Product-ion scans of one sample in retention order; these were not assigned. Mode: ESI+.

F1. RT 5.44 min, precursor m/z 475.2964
250.176: 999
428.239: 408
397.834: 317
261.892: 311
451.107: 311
362.862: 299
399.479: 280
390.213: 274
429.285: 268
381.853: 262
206.040: 256
432.236: 256
304.042: 250
430.247: 250

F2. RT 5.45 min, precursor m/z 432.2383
329.169: 999
331.176: 451
388.244: 427
287.166: 231
301.173: 210
376.898: 195
302.130: 185
371.193: 185
345.184: 181
251.182: 174
335.797: 174
313.840: 167
345.143: 164
253.902: 160

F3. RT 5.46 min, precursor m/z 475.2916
250.175: 999
475.286: 553
251.180: 386
377.919: 353
426.256: 353
143.026: 326
227.015: 300
295.188: 300
363.173: 300
183.066: 293
249.104: 293
363.955: 293
434.809: 280
137.095: 266

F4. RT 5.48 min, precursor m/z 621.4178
621.417: 999
377.033: 420
190.003: 303
503.002: 303
476.910: 229
490.510: 229
561.752: 229
589.933: 229
227.060: 223
453.253: 218
128.043: 213
418.879: 207
130.016: 202
537.697: 202

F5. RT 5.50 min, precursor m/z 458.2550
355.183: 999
327.187: 596
232.248: 516
221.175: 459
399.165: 459
417.296: 427
97.090: 419
403.319: 411
281.117: 403
102.051: 395
178.047: 395
189.140: 395
289.170: 395
326.687: 395

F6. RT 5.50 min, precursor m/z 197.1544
138.963: 999
156.976: 966
140.960: 889
174.978: 856
184.105: 659
139.965: 648
146.973: 615
136.081: 549
192.986: 538
162.862: 527
116.976: 516
176.995: 516
107.085: 483
166.861: 483

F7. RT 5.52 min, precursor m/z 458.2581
355.179: 999
127.035: 905
414.263: 792
327.180: 622
327.206: 556
287.115: 537
372.998: 490
399.252: 481
415.264: 481
211.084: 452
311.088: 443
146.072: 434
232.906: 434
114.094: 424

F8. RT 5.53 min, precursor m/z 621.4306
374.988: 999
350.197: 944
209.088: 908
275.093: 890
132.979: 872
282.129: 853
332.196: 853
495.960: 853
247.868: 817
454.830: 817
465.749: 799
252.113: 781
399.030: 762
286.879: 744

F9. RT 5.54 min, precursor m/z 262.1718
138.037: 999
105.003: 313
152.052: 308
122.087: 243
115.055: 221
134.098: 221
198.925: 221
181.068: 213
245.093: 209
125.024: 204
201.076: 204
206.917: 191
112.022: 182
260.234: 182

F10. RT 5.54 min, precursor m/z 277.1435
198.930: 999
216.941: 599
162.961: 436
171.920: 436
177.012: 436
134.943: 427
98.027: 418
210.960: 418
144.032: 409
219.055: 409
173.130: 381
269.062: 381
149.021: 372
161.132: 372

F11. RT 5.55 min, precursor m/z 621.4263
437.185: 999
415.452: 770
170.082: 702
407.101: 702
413.013: 689
452.871: 689
587.358: 675
576.364: 648
436.012: 608
361.846: 594
532.246: 594
460.501: 567
117.090: 540
588.792: 540

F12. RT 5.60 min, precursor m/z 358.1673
245.080: 999
149.068: 440
356.186: 440
285.045: 433
203.028: 425
276.120: 425
194.102: 417
233.110: 417
356.152: 417
275.113: 378
191.039: 362
131.003: 354
293.136: 354
286.212: 346

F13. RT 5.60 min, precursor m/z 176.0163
156.963: 999
126.948: 648
134.946: 549
107.087: 538
139.948: 516
133.073: 505
103.056: 494
138.951: 483
92.898: 406
121.937: 395
140.965: 351
128.063: 329
122.950: 318
120.952: 241

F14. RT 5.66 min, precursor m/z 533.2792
348.951: 999
472.798: 999
368.950: 947
373.386: 912
417.837: 842
226.086: 806
173.026: 789
344.216: 789
361.801: 771
433.933: 771
531.209: 754
373.455: 737
390.362: 737
462.824: 737

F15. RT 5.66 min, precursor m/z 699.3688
697.352: 999
696.314: 637
506.834: 529
177.113: 490
437.192: 470
604.192: 450
214.146: 431
401.219: 421
621.426: 401
255.070: 392
591.626: 392
124.081: 382
213.165: 382
337.166: 372

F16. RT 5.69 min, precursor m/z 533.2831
422.443: 999
369.390: 904
265.110: 886
293.150: 867
315.097: 848
531.297: 848
369.092: 810
530.261: 773
201.105: 754
323.150: 735
221.072: 716
271.140: 716
335.127: 716
102.067: 678

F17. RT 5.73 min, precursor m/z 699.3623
699.353: 999
697.331: 538
695.333: 485
696.334: 328
515.181: 271
520.875: 243
514.747: 238
235.138: 228
182.128: 219
107.967: 209
217.033: 209
552.530: 209
596.638: 209
368.881: 205

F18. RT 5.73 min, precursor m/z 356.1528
275.125: 999
139.097: 626
126.024: 616
228.060: 545
331.910: 545
344.028: 545
356.156: 545
237.068: 525
275.052: 525
280.924: 515
311.071: 515
156.036: 504
173.013: 504
245.920: 504

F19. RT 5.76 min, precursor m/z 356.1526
156.029: 999
294.063: 858
293.051: 760
314.146: 630
123.076: 619
277.141: 597
182.071: 565
275.119: 554
162.032: 532
348.137: 532
274.024: 521
147.029: 510
317.180: 510
157.050: 500

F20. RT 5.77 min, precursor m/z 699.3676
697.337: 999
696.326: 633
437.183: 408
534.286: 277
145.102: 235
285.213: 216
428.881: 211
695.318: 211
183.104: 202
533.592: 202
695.387: 202
117.094: 197
697.151: 197
99.081: 192

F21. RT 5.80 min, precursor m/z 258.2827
198.934: 999
134.041: 802
201.909: 741
91.056: 726
159.115: 726
96.090: 711
99.045: 681
101.992: 681
208.047: 681
210.105: 666
133.084: 651
136.922: 651
234.946: 651
200.926: 636

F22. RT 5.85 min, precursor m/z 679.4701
679.463: 999
261.223: 370
145.053: 211
437.186: 184
353.271: 156
174.080: 146
108.018: 128
279.235: 128
298.958: 128
531.081: 126
209.013: 123
346.672: 123
336.257: 118
244.209: 116

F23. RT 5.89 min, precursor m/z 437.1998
211.090: 999
129.060: 885
117.069: 851
121.064: 851
295.876: 819
309.168: 819
110.116: 786
346.895: 769
248.153: 754
123.078: 737
155.079: 737
156.044: 737
344.836: 737
402.249: 737

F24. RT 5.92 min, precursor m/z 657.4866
117.091: 999
437.190: 923
407.185: 901
401.144: 597
438.200: 576
517.541: 576
241.065: 565
112.987: 543
97.066: 521
157.122: 521
523.184: 521
302.087: 510
115.070: 489
237.111: 489

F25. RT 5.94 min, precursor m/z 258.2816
147.094: 999
198.928: 960
161.954: 922
133.098: 884
160.113: 884
161.021: 884
135.112: 864
233.094: 864
114.989: 845
173.018: 845
137.088: 826
148.956: 807
232.979: 807
124.120: 788

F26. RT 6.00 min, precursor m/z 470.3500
236.150: 999
325.228: 424
168.012: 398
309.245: 379
144.104: 372
371.178: 366
342.217: 353
348.401: 333
377.141: 333
177.025: 327
223.169: 327
326.863: 327
452.324: 327
383.262: 320

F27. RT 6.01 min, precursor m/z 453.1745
451.265: 999
252.132: 645
413.257: 510
209.100: 479
210.184: 479
137.098: 468
137.056: 458
224.020: 448
444.822: 448
436.878: 416
113.057: 406
298.903: 406
231.079: 395
249.126: 395

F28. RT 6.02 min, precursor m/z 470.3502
236.151: 999
184.074: 337
255.124: 207
450.283: 203
306.030: 199
381.238: 195
111.044: 191
237.158: 191
322.191: 191
198.971: 187
349.279: 187
145.102: 183
186.092: 183
245.084: 183

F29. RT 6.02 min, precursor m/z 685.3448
437.191: 999
438.195: 779
331.134: 185
500.341: 185
203.139: 172
683.260: 172
221.152: 168
437.257: 165
333.147: 161
317.036: 155
387.172: 155
489.171: 155
557.749: 155
439.206: 151

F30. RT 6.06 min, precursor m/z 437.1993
437.194: 999
303.117: 90
371.201: 37
129.072: 36
384.783: 36
241.084: 34
261.139: 34
304.871: 34
151.118: 33
149.097: 32
205.252: 32
308.161: 32
231.100: 32
375.740: 32

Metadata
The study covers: Acropora, Porites
MS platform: maXis
Study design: Coral holobionts on remote reef islands were sampled along transects across the interface with competing algae or other corals. Samples A to E run from coral, through the interaction zone, into the competitor. The study tests how self versus non-self interactions change the coral metabolome.
Setting: Malden island
Transect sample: B
Method: maXis qTOF positive mode
Material: coral or algae tissue disc
Extract: 70% methanol
Dataset: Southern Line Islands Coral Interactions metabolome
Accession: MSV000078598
